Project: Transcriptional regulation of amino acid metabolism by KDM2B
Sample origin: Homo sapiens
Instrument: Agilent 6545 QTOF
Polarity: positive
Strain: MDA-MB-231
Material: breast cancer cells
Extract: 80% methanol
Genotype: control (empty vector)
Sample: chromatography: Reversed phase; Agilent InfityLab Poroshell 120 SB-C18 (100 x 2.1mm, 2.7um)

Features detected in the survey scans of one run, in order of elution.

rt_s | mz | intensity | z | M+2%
1060 | 125.0263 | 2.0e5 | - | -
1061 | 730.7252 | 7.4e5 | - | -
1061 | 440.4276 | 3.1e5 | - | -
1061 | 334.1848 | 2.3e5 | - | -
1061 | 131.0884 | 2.3e5 | - | -
1061 | 300.2888 | 4.7e5 | - | -
1061 | 378.3563 | 2.9e5 | - | -
1061 | 313.2916 | 2.8e5 | - | -
1062 | 350.3259 | 3.9e5 | - | -
1062 | 89.1158 | 3.5e5 | - | -
1063 | 658.5056 | 1.2e6 | 1 | -
1063 | 136.1117 | 7.4e5 | - | -
1063 | 121.0678 | 7.4e5 | - | -
1063 | 331.2478 | 6.1e5 | - | -
1063 | 242.2107 | 5.0e5 | - | -
1063 | 731.7265 | 4.7e5 | - | -
1063 | 703.5375 | 3.0e5 | - | -
1063 | 925.8612 | 2.3e5 | - | -
1063 | 346.2942 | 1.9e5 | - | -
1063 | 600.4123 | 7.7e5 | - | -
1063 | 153.0573 | 6.0e5 | - | -
1063 | 139.0417 | 4.6e5 | - | -
1063 | 469.4594 | 3.1e5 | - | -
1063 | 346.3202 | 2.8e5 | - | -
1063 | 185.1644 | 2.5e5 | - | -
1063 | 183.1010 | 2.4e5 | - | -
1063 | 490.4439 | 2.2e5 | - | -
1063 | 437.2234 | 2.0e5 | - | -
1063 | 486.4508 | 2.0e5 | - | -
1064 | 93.0368 | 8.0e5 | - | -
1064 | 466.4428 | 4.7e5 | - | -
1064 | 592.4950 | 4.6e5 | - | -
1064 | 568.4997 | 4.1e5 | - | -
1064 | 213.1956 | 1.9e5 | - | -
1064 | 251.0460 | 1.8e5 | - | -
1065 | 290.1587 | 2.5e5 | - | -
1065 | 377.3254 | 2.5e5 | - | -
1065 | 243.1947 | 1.9e5 | - | -
1066 | 200.1638 | 9.1e5 | 1 | -
1066 | 373.3765 | 8.9e5 | - | -
1066 | 443.4448 | 8.0e5 | - | -
1066 | 368.4243 | 5.3e5 | - | -
1066 | 309.2892 | 4.7e5 | - | -
1066 | 746.5602 | 3.9e5 | - | -
1066 | 214.1796 | 3.7e5 | - | -
1066 | 763.3357 | 3.0e5 | - | -
1066 | 536.1646 | 2.8e5 | - | -
1066 | 343.3021 | 2.2e5 | - | -
1066 | 620.4632 | 2.0e5 | - | -
1066 | 401.3803 | 1.4e6 | - | -
1066 | 373.3653 | 7.7e5 | - | -
1067 | 385.3480 | 1.4e6 | - | -
1067 | 702.5335 | 8.9e5 | - | -
1067 | 120.9792 | 8.7e5 | - | -
1067 | 89.0793 | 4.9e5 | - | -
1067 | 205.1614 | 3.3e5 | - | -
1067 | 194.1169 | 2.7e5 | - | -
1067 | 723.5296 | 2.5e5 | - | -
1067 | 280.2097 | 2.1e5 | - | -
1068 | 672.5642 | 1.5e6 | - | -
1068 | 529.3363 | 1.1e6 | - | -
1068 | 707.6027 | 5.6e5 | - | -
1068 | 628.4650 | 3.9e5 | - | -
1068 | 516.4471 | 3.4e5 | - | -
1068 | 85.1003 | 2.9e5 | - | -
1068 | 790.5866 | 2.9e5 | - | -
1068 | 841.8443 | 2.4e5 | - | -
1068 | 311.1696 | 2.0e5 | - | -
1068 | 251.2362 | 1.9e5 | - | -
1068 | 533.4629 | 1.0e6 | - | -
1068 | 454.4418 | 9.4e5 | - | -
1068 | 724.6048 | 3.1e5 | - | -
1068 | 678.5398 | 2.7e5 | - | -
1068 | 929.8374 | 2.2e5 | - | -
1068 | 144.1379 | 2.1e5 | - | -
1068 | 333.3334 | 1.9e5 | - | -
1069 | 137.0625 | 1.1e6 | - | -
1069 | 127.0724 | 4.9e5 | - | -
1069 | 235.1687 | 3.5e5 | - | -
1069 | 330.3251 | 3.2e5 | - | -
1070 | 380.3689 | 1.4e6 | - | -
1070 | 361.3126 | 6.6e5 | - | -
1070 | 1062.9161 | 3.3e5 | 1 | -
1070 | 486.4703 | 2.5e5 | - | -
1070 | 88.9687 | 1.9e5 | - | -
1070 | 356.3509 | 1.3e6 | 1 | -
1070 | 640.4788 | 1.3e6 | - | -
1070 | 650.6610 | 1.1e6 | 1 | -
1070 | 478.3898 | 9.2e5 | 1 | -
1070 | 706.6000 | 8.8e5 | - | -
1070 | 586.3989 | 7.6e5 | - | -
1070 | 863.7522 | 6.9e5 | - | -
1070 | 592.4295 | 5.8e5 | - | -
1070 | 405.2990 | 5.8e5 | - | -
1070 | 608.4533 | 5.3e5 | - | -
1070 | 386.3890 | 5.0e5 | - | -
1070 | 229.0552 | 4.5e5 | - | -
1070 | 687.5570 | 4.4e5 | - | -
1070 | 455.3122 | 4.0e5 | - | -
1070 | 214.0890 | 3.9e5 | - | -
1070 | 604.5500 | 3.4e5 | - | -
1070 | 497.4737 | 3.4e5 | - | -
1070 | 672.4136 | 3.1e5 | - | -
1070 | 232.1899 | 2.4e5 | - | -
1070 | 297.2783 | 2.0e5 | - | -
1070 | 689.5716 | 1.7e5 | - | -
1071 | 107.0523 | 1.4e6 | - | -
1071 | 399.4017 | 1.2e6 | - | -
1071 | 586.5100 | 8.6e5 | - | -
1071 | 458.4372 | 8.0e5 | 1 | -
1071 | 564.5014 | 7.8e5 | - | -
1071 | 605.4421 | 7.3e5 | - | -
1071 | 632.4981 | 4.7e5 | - | -
1071 | 766.5677 | 2.6e5 | - | -
1071 | 143.9586 | 2.4e5 | - | -
1072 | 448.4343 | 7.0e5 | - | -
1072 | 391.2838 | 3.9e5 | - | -
1072 | 91.0573 | 3.7e5 | - | -
1072 | 609.4571 | 3.4e5 | - | -
1072 | 155.1062 | 2.8e5 | - | -
1072 | 811.7920 | 2.7e5 | - | -
1072 | 686.4305 | 6.9e5 | - | -
1072 | 354.3359 | 5.9e5 | - | -
1072 | 348.3358 | 3.3e5 | - | -
1072 | 685.5759 | 2.4e5 | - | -
1072 | 151.1226 | 2.2e5 | - | -
1072 | 183.1010 | 2.0e5 | - | -
1073 | 567.4983 | 8.7e5 | - | -
1073 | 523.4391 | 6.6e5 | - | -
1073 | 498.4704 | 3.6e5 | - | -
1073 | 535.4719 | 2.2e5 | - | -
1073 | 108.0808 | 2.1e5 | - | -
1073 | 83.0858 | 2.1e5 | - | -
1073 | 849.2701 | 2.1e5 | - | -
1074 | 468.4578 | 6.8e5 | 1 | -
1074 | 421.3218 | 6.0e5 | - | -
1074 | 600.5244 | 3.8e5 | - | -
1074 | 475.4144 | 3.5e5 | - | -
1074 | 629.3897 | 3.2e5 | - | -
1074 | 442.3006 | 2.5e5 | - | -
1074 | 90.0917 | 1.8e5 | - | -
1074 | 1075.8594 | 4.2e5 | - | -
1074 | 864.7519 | 3.8e5 | - | -
1074 | 905.8209 | 3.4e5 | - | -
1074 | 97.0441 | 2.3e5 | - | -
1074 | 262.9158 | 2.2e5 | - | -
1074 | 953.8700 | 2.1e5 | - | -
1074 | 86.9526 | 1.8e5 | - | -
1074 | 939.8728 | 1.7e5 | - | -
1075 | 503.4297 | 4.0e5 | - | -
1075 | 619.4579 | 3.6e5 | - | -
1075 | 435.3355 | 3.3e5 | - | -
1075 | 133.9596 | 2.6e5 | - | -
1075 | 169.1330 | 2.3e5 | - | -
1076 | 465.4487 | 1.3e6 | - | -
1076 | 730.4501 | 6.5e5 | - | -
1076 | 641.4826 | 6.1e5 | - | -
1076 | 631.4963 | 6.0e5 | - | -
1076 | 677.5377 | 4.7e5 | - | -
1076 | 468.3515 | 3.7e5 | - | -
1076 | 423.4026 | 2.6e5 | - | -
1076 | 541.4454 | 2.2e5 | - | -
1076 | 552.4918 | 1.0e6 | - | -
1076 | 509.3743 | 8.4e5 | - | -
1076 | 752.6929 | 6.5e5 | 1 | -
1076 | 216.1590 | 6.3e5 | - | -
1076 | 616.4173 | 2.3e5 | - | -
1076 | 269.2578 | 1.7e5 | - | -
1077 | 135.0321 | 3.6e5 | - | -
1077 | 634.3871 | 3.5e5 | - | -
1077 | 573.5075 | 3.1e5 | - | -
1077 | 493.3722 | 2.6e5 | - | -
1078 | 363.2739 | 1.2e6 | 1 | -
1078 | 452.4257 | 1.2e6 | - | -
1078 | 591.4277 | 8.6e5 | - | -
1078 | 447.4395 | 8.5e5 | - | -
1078 | 980.7940 | 6.3e5 | - | -
1078 | 519.4244 | 4.8e5 | - | -
1078 | 555.9201 | 4.7e5 | - | -
1078 | 810.7882 | 4.3e5 | - | -
1079 | 467.4634 | 1.1e6 | - | -
1079 | 555.4423 | 9.7e5 | - | -
1079 | 627.4681 | 9.1e5 | - | -
1079 | 571.5283 | 8.6e5 | - | -
1079 | 373.3768 | 7.9e5 | - | -
1079 | 439.4317 | 7.8e5 | - | -
1079 | 340.3392 | 6.3e5 | - | -
1079 | 945.8759 | 5.9e5 | - | -
1079 | 410.3889 | 5.9e5 | - | -
1079 | 638.5345 | 5.7e5 | - | -
1079 | 673.5641 | 5.7e5 | - | -
1079 | 1061.9139 | 4.5e5 | - | -
1079 | 744.7063 | 4.2e5 | - | -
1079 | 925.8614 | 3.6e5 | 1 | -
1079 | 482.3675 | 3.4e5 | - | -
1079 | 383.3516 | 3.0e5 | - | -
1079 | 124.0466 | 3.0e5 | - | -
1079 | 659.4791 | 2.9e5 | - | -
1079 | 155.1062 | 2.8e5 | - | -
1079 | 85.0460 | 2.3e5 | - | -
